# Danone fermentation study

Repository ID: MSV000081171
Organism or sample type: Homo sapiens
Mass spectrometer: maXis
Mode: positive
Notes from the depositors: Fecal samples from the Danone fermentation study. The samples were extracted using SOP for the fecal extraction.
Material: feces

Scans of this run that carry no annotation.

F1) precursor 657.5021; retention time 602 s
+++ 15-50%: 117.0909	247.8315	286.8587	302.2107	389.2515	409.2685	438.2874	438.7875
++++ 50-100%: 317.1732	657.5095

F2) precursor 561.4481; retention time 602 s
++ 4-15%: 184.8835	515.3308	559.8075
+++ 15-50%: 226.9473	250.1495	559.8837
++++ 50-100%: 249.1469	559.3832	559.5181	561.4533

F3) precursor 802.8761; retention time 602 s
++ 4-15%: 800.8922
+++ 15-50%: 158.9664	226.9501	784.2094	784.5383	799.6022	800.5991
++++ 50-100%: 783.5412	783.8785	802.8785

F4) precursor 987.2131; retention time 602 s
+++ 15-50%: 87.0450	505.3450	563.3744	795.5375
++++ 50-100%: 621.4197	679.4554	965.6594	966.1655	966.6616	987.2044

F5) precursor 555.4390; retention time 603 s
++ 4-15%: 90.9737	158.9657	215.1019	226.9462	242.2831	243.1313	553.8438
+++ 15-50%: 552.6393	553.3486
++++ 50-100%: 555.4396

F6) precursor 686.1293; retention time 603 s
++ 4-15%: 347.2245	617.4988	668.7951	683.5204	684.5287
+++ 15-50%: 668.4579	686.1367
++++ 50-100%: 667.4561	667.7917	668.1240

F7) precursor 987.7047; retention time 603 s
+++ 15-50%: 175.1327	563.3764	621.4212	679.4571	911.6401	966.6580	986.1868
++++ 50-100%: 965.6650	966.1591	987.7156

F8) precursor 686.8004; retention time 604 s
+ 0-4%: 385.2357	666.7755
++ 4-15%: 667.1144	683.5250	684.5091
+++ 15-50%: 668.4598	686.8008
++++ 50-100%: 667.4547	667.7913	668.1241

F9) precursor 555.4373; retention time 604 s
++ 4-15%: 158.9618	215.1035	216.9216	552.5422	552.6258	553.2775	553.8568
+++ 15-50%: 552.4692	553.3452
++++ 50-100%: 555.4370

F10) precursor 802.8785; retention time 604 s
++ 4-15%: 430.9189	784.5466	784.8690	799.6124	800.5479
+++ 15-50%: 226.9524	783.5359	783.8787	784.2158
++++ 50-100%: 802.8821

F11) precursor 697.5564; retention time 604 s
++ 4-15%: 158.9652	362.9229	383.2179	413.2624	667.4608	694.5380	695.9760
+++ 15-50%: 226.9500	695.5332
++++ 50-100%: 697.5588

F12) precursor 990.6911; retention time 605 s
+ 0-4%: 795.5399	965.6613	966.1667	986.6830	987.2087	988.2177
++ 4-15%: 987.7058
+++ 15-50%: 988.6611	989.1630
++++ 50-100%: 990.6915

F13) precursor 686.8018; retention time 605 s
++ 4-15%: 385.2313	667.7072	668.7945	683.4410	683.5220
+++ 15-50%: 668.4556
++++ 50-100%: 667.4545	667.7879	668.1241	686.8008

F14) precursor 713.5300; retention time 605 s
++ 4-15%: 667.4606	667.7930	711.5143	711.8150
+++ 15-50%: 402.2296	710.8195	711.1434	711.4794
++++ 50-100%: 401.2292	713.5314

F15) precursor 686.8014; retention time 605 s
+ 0-4%: 226.9509	666.7825	668.7968	684.5258
++ 4-15%: 668.4561	683.5129
+++ 15-50%: 668.1252
++++ 50-100%: 667.4581	667.7905	686.8015

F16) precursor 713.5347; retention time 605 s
++ 4-15%: 667.4528	667.7933	711.4778	711.5417	711.8152
+++ 15-50%: 402.2361	710.8070	711.1429
++++ 50-100%: 401.2313	713.5346

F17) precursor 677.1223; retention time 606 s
++ 4-15%: 338.1045	466.3017	674.4694
+++ 15-50%: 337.1052	366.1406	673.5354	674.5441	675.5237
++++ 50-100%: 365.1351	677.1246

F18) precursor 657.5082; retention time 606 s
+++ 15-50%: 117.0895	267.1765	389.2596	409.2642	438.2921	447.2963	655.5192
++++ 50-100%: 317.1733	654.5420	657.5065

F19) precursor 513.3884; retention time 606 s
++ 4-15%: 133.0251	158.9626	226.9467	243.9437	322.0449	344.8995	397.6798	510.4954
+++ 15-50%: 147.0387
++++ 50-100%: 513.3885

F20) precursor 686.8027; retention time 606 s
+ 0-4%: 403.2487	683.5256	684.5265
++ 4-15%: 668.4620	683.5491	684.4564
+++ 15-50%: 667.4540	667.7896	668.1214
++++ 50-100%: 686.8010

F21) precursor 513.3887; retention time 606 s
+ 0-4%: 107.9682	175.9543
++ 4-15%: 158.9649	243.9355	411.3234	510.5496	510.5926
+++ 15-50%: 226.9461
++++ 50-100%: 147.0388	513.3894

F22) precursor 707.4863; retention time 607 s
+++ 15-50%: 226.9494	686.4650	687.4704	705.4708	707.4866
++++ 50-100%: 365.1359	639.4974	640.4980	686.8047	687.1361

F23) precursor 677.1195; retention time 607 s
++ 4-15%: 338.1138	366.1399
+++ 15-50%: 337.1045	361.2379	673.5381	674.5415	675.4637	675.5261
++++ 50-100%: 365.1361	677.1227

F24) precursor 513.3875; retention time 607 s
++ 4-15%: 90.9785	158.9619	184.8887	226.9478	243.9066	291.9388	511.2864	511.5788
+++ 15-50%: 147.0400
++++ 50-100%: 513.3879

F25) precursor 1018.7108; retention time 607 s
+ 0-4%: 1015.2210	1016.2311
++ 4-15%: 226.9507	513.3887	990.6930	991.1924	1016.7405
+++ 15-50%: 989.6873	990.1951
++++ 50-100%: 1018.7071

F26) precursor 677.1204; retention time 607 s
+++ 15-50%: 337.1037	361.2358	366.1417	673.4781	673.5367	674.5323	675.4514	675.5161
++++ 50-100%: 365.1364	677.1248

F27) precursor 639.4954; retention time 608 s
++ 4-15%: 226.9467	327.1928	338.0947	343.2162	637.4225	637.6841
+++ 15-50%: 299.1462	325.1931	636.5214
++++ 50-100%: 639.4918

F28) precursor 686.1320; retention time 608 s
++ 4-15%: 186.1256	401.2311	403.2466	667.4510	668.1267	679.4695	683.5170	684.5110
+++ 15-50%: 667.7866
++++ 50-100%: 686.1335

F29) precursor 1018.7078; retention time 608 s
+ 0-4%: 447.2933	991.1917
++ 4-15%: 989.6961	990.2000	990.6917	994.6818	1015.7116	1016.2339	1016.7363
++++ 50-100%: 1018.7088

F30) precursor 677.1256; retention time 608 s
++ 4-15%: 226.9476
+++ 15-50%: 366.1349	673.5164	674.5025	675.4432	675.4758	675.5261
++++ 50-100%: 337.1072	365.1364	677.1234

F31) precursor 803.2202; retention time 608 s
++ 4-15%: 784.2078	800.5592	800.6368	801.2320	801.6342
+++ 15-50%: 226.9511	783.8882	799.6123	801.5886
++++ 50-100%: 803.2187

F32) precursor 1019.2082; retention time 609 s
+ 0-4%: 990.2031	994.6664	995.1849	1015.7150	1016.2294	1016.7192	1017.5599
++ 4-15%: 989.6895
+++ 15-50%: 1017.6919
++++ 50-100%: 1019.2085

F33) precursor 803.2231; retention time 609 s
++ 4-15%: 667.5455	783.5522	783.8657	784.1997	799.6059	800.5884	800.8763	801.2356	801.5941
++++ 50-100%: 803.2219

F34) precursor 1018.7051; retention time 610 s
+ 0-4%: 853.5812	989.6802	990.1920	995.1793	1015.1992	1015.7344	1016.2252	1016.7424	1017.0064
++++ 50-100%: 1018.7060

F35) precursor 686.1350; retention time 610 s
++ 4-15%: 345.2002	389.2552	496.3289	505.3352	667.4616	667.7983	683.4266	683.5209	684.4575
++++ 50-100%: 686.1272

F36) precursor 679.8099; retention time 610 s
++ 4-15%: 267.1770	467.3037
+++ 15-50%: 337.1050	366.1345	677.4048	677.7896
++++ 50-100%: 365.1351	676.7883	677.1219	677.4532

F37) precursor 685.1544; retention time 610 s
+++ 15-50%: 226.9473	267.1771	375.2527	389.2452	679.4524	681.5429	682.4978	682.5681	685.1537
++++ 50-100%: 683.5176

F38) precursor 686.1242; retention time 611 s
++ 4-15%: 331.2269	447.2854	496.3287	561.3519	621.4178	667.7974	683.5312	684.4755	684.5247
++++ 50-100%: 686.1279

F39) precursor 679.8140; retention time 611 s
++ 4-15%: 438.2889	676.4536	678.1254
+++ 15-50%: 337.1047	366.1389	677.7864
++++ 50-100%: 365.1365	676.7899	677.1219	677.4558

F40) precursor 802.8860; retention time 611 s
++ 4-15%: 226.9499	667.5424	783.5404	784.2096	799.5529	799.6302	800.6121	800.8801	801.2239
++++ 50-100%: 802.8854

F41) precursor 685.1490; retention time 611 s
+++ 15-50%: 387.2352	621.4260	682.5518	683.4438
++++ 50-100%: 345.1984	403.2428	505.3377	679.4592	681.5513	683.5238

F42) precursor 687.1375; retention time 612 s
+ 0-4%: 175.1310	505.3316	667.4473	679.4689	684.4736	685.1508	685.4883	685.5235
++ 4-15%: 685.4349
++++ 50-100%: 687.1376

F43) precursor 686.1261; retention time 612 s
+ 0-4%: 325.2112
++ 4-15%: 389.2484	403.2426	505.3417	621.4168	622.4230	679.4696	683.4332	683.5251
++++ 50-100%: 686.1276

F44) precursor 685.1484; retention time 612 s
+++ 15-50%: 331.2088	683.4447
++++ 50-100%: 101.0956	247.8342	267.1734	325.2219	447.2997	679.4693	682.5480	683.5314

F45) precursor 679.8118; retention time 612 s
+++ 15-50%: 267.1779	337.1034	366.1380	438.2859	496.8307	677.7913
++++ 50-100%: 365.1348	676.7886	677.1187	677.4533

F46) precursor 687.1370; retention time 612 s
+ 0-4%: 247.8313	267.1788	389.2476	621.4132	679.4794	684.7917	685.1512	685.5010
++ 4-15%: 685.4355
++++ 50-100%: 687.1379

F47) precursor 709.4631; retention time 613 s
++ 4-15%: 686.1234	686.4604	687.7556	688.1370	706.1409
+++ 15-50%: 365.1364	687.8061
++++ 50-100%: 686.8009	687.1359	687.4709

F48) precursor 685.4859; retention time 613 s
++++ 50-100%: 117.0899	286.8604	331.2119	351.2338	389.2516	403.2390	438.2851	505.3352	563.3755	679.4620

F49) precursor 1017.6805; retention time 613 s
+ 0-4%: 87.0425	679.4631	737.5027	1015.2178
++ 4-15%: 994.6932	995.1882	1013.7334	1015.7104	1015.7553
++++ 50-100%: 1017.6841

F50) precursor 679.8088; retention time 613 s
+++ 15-50%: 117.0907	366.1386	409.2678	677.4028	677.7892
++++ 50-100%: 337.1035	365.1364	676.7911	677.1198	677.4515

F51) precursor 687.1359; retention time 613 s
+ 0-4%: 685.1517
+++ 15-50%: 685.4359
++++ 50-100%: 687.1370

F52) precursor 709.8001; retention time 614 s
++ 4-15%: 401.2275	686.1167	686.4631	688.1360	706.4896
+++ 15-50%: 365.1355	687.8033
++++ 50-100%: 686.7998	687.1362	687.4710

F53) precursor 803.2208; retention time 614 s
++ 4-15%: 136.1118	137.1100	140.1445	226.9494	667.5599	783.5406	783.8726	799.6317	801.5845
++++ 50-100%: 803.2203

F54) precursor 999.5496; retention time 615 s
++ 4-15%: 686.4397
+++ 15-50%: 338.1061	685.4342
++++ 50-100%: 337.1037

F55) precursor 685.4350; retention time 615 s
+ 0-4%: 685.1550	685.8166
++++ 50-100%: 685.4348

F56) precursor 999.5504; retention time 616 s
+ 0-4%: 339.1096
++ 4-15%: 338.1064	686.4382
+++ 15-50%: 685.4360
++++ 50-100%: 337.1039

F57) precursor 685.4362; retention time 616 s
+ 0-4%: 685.8212
++++ 50-100%: 685.4357

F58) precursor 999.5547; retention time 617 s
+ 0-4%: 339.1117
++ 4-15%: 686.4386
+++ 15-50%: 338.1084	685.4380
++++ 50-100%: 337.1045

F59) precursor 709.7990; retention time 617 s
++ 4-15%: 365.1330	706.1409	706.4825	706.5655	706.8174
+++ 15-50%: 687.8079	688.1410
++++ 50-100%: 686.8026	687.1393	687.4721

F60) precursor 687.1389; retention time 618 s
++++ 50-100%: 685.4363	687.1387

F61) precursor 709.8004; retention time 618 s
++ 4-15%: 365.1387	686.4543	688.1357	706.1446	706.4822	706.8224
+++ 15-50%: 687.8068
++++ 50-100%: 686.8045	687.1384	687.4735

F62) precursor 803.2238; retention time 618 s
+ 0-4%: 362.9319	686.8080	795.5474	800.6076	801.6317
++ 4-15%: 136.1126	226.9491	799.6092	801.5732
++++ 50-100%: 803.2231

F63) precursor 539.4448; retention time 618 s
++ 4-15%: 132.9868	142.9437	200.9487	226.9481	227.1408	241.0674	336.3019	537.2496	537.5436
++++ 50-100%: 539.4426

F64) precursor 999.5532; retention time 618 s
++ 4-15%: 686.4422
+++ 15-50%: 338.1078	685.4364
++++ 50-100%: 337.1044

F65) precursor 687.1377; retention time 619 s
+++ 15-50%: 685.4370
++++ 50-100%: 687.1382

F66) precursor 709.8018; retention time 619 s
++ 4-15%: 365.1353	366.1370	688.1392	706.1469	706.4862	706.8179
+++ 15-50%: 687.8054
++++ 50-100%: 686.8050	687.1385	687.4730

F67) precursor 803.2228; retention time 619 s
+ 0-4%: 136.1116	362.9265	467.8212	687.4723	799.5452	799.6203	801.2371
++ 4-15%: 226.9506	801.5704
++++ 50-100%: 803.2239

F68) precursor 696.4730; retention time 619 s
++ 4-15%: 226.9492	385.2363	389.2253	630.5300	631.5413	693.4474	694.4641
+++ 15-50%: 693.5638	694.5743
++++ 50-100%: 696.4680

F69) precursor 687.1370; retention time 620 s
+ 0-4%: 679.4664
+++ 15-50%: 685.4366
++++ 50-100%: 687.1380

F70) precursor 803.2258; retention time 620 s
+ 0-4%: 136.1148	362.9254	795.5438	799.6128	800.6071	801.2388	801.5880	801.6132
++ 4-15%: 226.9537
++++ 50-100%: 803.2242

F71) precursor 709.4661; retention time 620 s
++ 4-15%: 365.1375	688.1390	706.8172
+++ 15-50%: 687.8074	705.8118	706.1436	706.4835
++++ 50-100%: 686.8029	687.1387	687.4735

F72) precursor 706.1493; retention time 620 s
++ 4-15%: 226.9509	430.9178	688.1442	702.5350
+++ 15-50%: 365.1376	687.8052
++++ 50-100%: 686.8028	687.1357	687.4686	706.1500

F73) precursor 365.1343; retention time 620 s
+ 0-4%: 162.9985	227.9553	243.1008	362.1584	363.1812	363.2444
++ 4-15%: 90.9762	158.9645	226.9507
++++ 50-100%: 365.1348

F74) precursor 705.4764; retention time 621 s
++ 4-15%: 430.9130	498.8924	687.8008	702.5370
+++ 15-50%: 226.9474	365.1365	687.4715
++++ 50-100%: 686.8013	687.1382	705.4726

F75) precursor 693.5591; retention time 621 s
+ 0-4%: 437.2764
++ 4-15%: 158.9648	226.9521	385.2314	420.8776	690.4445	690.8064
+++ 15-50%: 691.4636	691.7988
++++ 50-100%: 693.5611

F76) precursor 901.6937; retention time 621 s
++ 4-15%: 362.9230	430.9102	615.4191	898.6828	899.5869	899.6503	899.7114
+++ 15-50%: 226.9519	897.6793
++++ 50-100%: 901.6921

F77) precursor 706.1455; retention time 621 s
++ 4-15%: 158.9636	365.1343	703.5494
+++ 15-50%: 226.9509	430.9162	687.8038
++++ 50-100%: 686.8026	687.1368	687.4731	706.1479

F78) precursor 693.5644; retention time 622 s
++ 4-15%: 226.9435	341.2868	385.2309	690.4675	690.5471	691.1361	691.5974	691.8126
+++ 15-50%: 691.4605
++++ 50-100%: 693.5657

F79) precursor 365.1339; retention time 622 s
+ 0-4%: 227.9519	228.7747	287.2085	322.9610	356.0191	363.2250
++ 4-15%: 90.9771	158.9642	226.9495
++++ 50-100%: 365.1357

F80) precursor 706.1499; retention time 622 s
+ 0-4%: 566.8981
++ 4-15%: 226.9531	430.9154	687.8080	703.5334
+++ 15-50%: 365.1396	687.4767
++++ 50-100%: 686.8030	687.1415	706.1501

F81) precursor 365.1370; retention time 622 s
+ 0-4%: 129.9893	189.1096	227.9627	243.1014	363.1986	363.2491
++ 4-15%: 90.9756	158.9638	226.9522
++++ 50-100%: 365.1361

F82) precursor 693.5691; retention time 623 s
++ 4-15%: 226.9526	413.2633	416.3117	689.5497	690.4442	690.5488	691.7943
+++ 15-50%: 385.2378	691.4664
++++ 50-100%: 693.5677

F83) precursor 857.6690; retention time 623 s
+ 0-4%: 854.6781
++ 4-15%: 226.9510	686.8078	802.8881	803.2335	803.5671	853.6550	854.6251	855.6469
++++ 50-100%: 857.6714

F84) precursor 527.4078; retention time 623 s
+ 0-4%: 162.0619	458.9715
++ 4-15%: 90.9782	158.9638	524.3229	525.3013	525.3558
+++ 15-50%: 161.0549	226.9533
++++ 50-100%: 527.4057

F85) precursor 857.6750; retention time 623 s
+ 0-4%: 90.9765
++ 4-15%: 226.9518	802.8936	803.2110	803.8913	853.6169	854.6346	855.6262	855.6647
++++ 50-100%: 857.6660

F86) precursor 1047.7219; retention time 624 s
++ 4-15%: 226.9511	419.2551	1019.2119	1019.7255	1024.1984	1044.2393	1044.7235	1045.2495
+++ 15-50%: 1018.7155
++++ 50-100%: 1047.7267

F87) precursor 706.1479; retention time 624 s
+ 0-4%: 704.1508
++ 4-15%: 226.9518	365.1359	430.9154	687.4708	687.8050	704.4858
+++ 15-50%: 686.8039	687.1394
++++ 50-100%: 706.1480

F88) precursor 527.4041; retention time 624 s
++ 4-15%: 147.0359	388.8526	524.8318	525.2428	525.8692
+++ 15-50%: 158.9618	226.9483	524.3605
++++ 50-100%: 161.0536	527.4025

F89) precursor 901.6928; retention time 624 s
+ 0-4%: 419.2610	430.9109
++ 4-15%: 226.9510	559.5104	897.6694	897.7255	898.6921	899.6272	899.6812
++++ 50-100%: 901.6943

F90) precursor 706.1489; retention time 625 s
+ 0-4%: 687.8079	703.5369	704.4872
++ 4-15%: 226.9519	365.1342	430.9162	686.8038	687.1371	687.4733
++++ 50-100%: 706.1482

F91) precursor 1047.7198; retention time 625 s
+ 0-4%: 1019.7100	1023.7147	1045.2523	1045.7526
++ 4-15%: 226.9494	1018.7126	1019.2024	1024.2117	1044.7156
++++ 50-100%: 1047.7244

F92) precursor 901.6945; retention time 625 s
++ 4-15%: 226.9502	430.9143	559.5195	897.6231	897.6924	898.6431	898.6924	899.6825	899.9542
++++ 50-100%: 901.6953

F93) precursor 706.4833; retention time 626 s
+ 0-4%: 686.7975	687.4769	704.1555	704.4793	704.8324
++ 4-15%: 226.9512	365.1355	430.9092	687.1328
++++ 50-100%: 706.4849

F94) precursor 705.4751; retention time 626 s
++ 4-15%: 226.9492	430.9080	686.8006	687.1348	687.4755	702.5356	703.5357	703.8026
+++ 15-50%: 365.1317
++++ 50-100%: 705.4717

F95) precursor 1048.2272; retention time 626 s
+ 0-4%: 226.9492	1018.6981	1019.2193	1023.7071	1024.2130	1024.7065	1044.7346	1045.2445
++++ 50-100%: 1046.7086	1048.2272

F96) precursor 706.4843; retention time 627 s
+ 0-4%: 226.9503	365.1367	397.2710	430.9174	686.8029	687.1436	687.4811	704.4829	704.9637
++++ 50-100%: 706.4849

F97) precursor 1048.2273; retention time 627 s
+ 0-4%: 1018.6996	1023.6722	1023.7258	1024.2131	1024.6899	1044.7279	1045.7461	1046.2476
++++ 50-100%: 1046.7062	1048.2281

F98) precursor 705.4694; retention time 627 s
++ 4-15%: 87.0440	158.9629	226.9516	362.9183	365.1350	430.9122	686.8039	702.5263	703.5233
++++ 50-100%: 705.4709

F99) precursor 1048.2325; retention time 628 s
+ 0-4%: 1024.2208	1024.6943	1044.2339	1044.7341	1045.2273	1045.7474
+++ 15-50%: 1046.7065
++++ 50-100%: 1048.2302

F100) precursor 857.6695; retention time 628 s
+ 0-4%: 226.9503	569.3438	802.8932	803.5548	853.6661	854.6433	855.6349
++ 4-15%: 803.2134	853.6135
++++ 50-100%: 857.6694
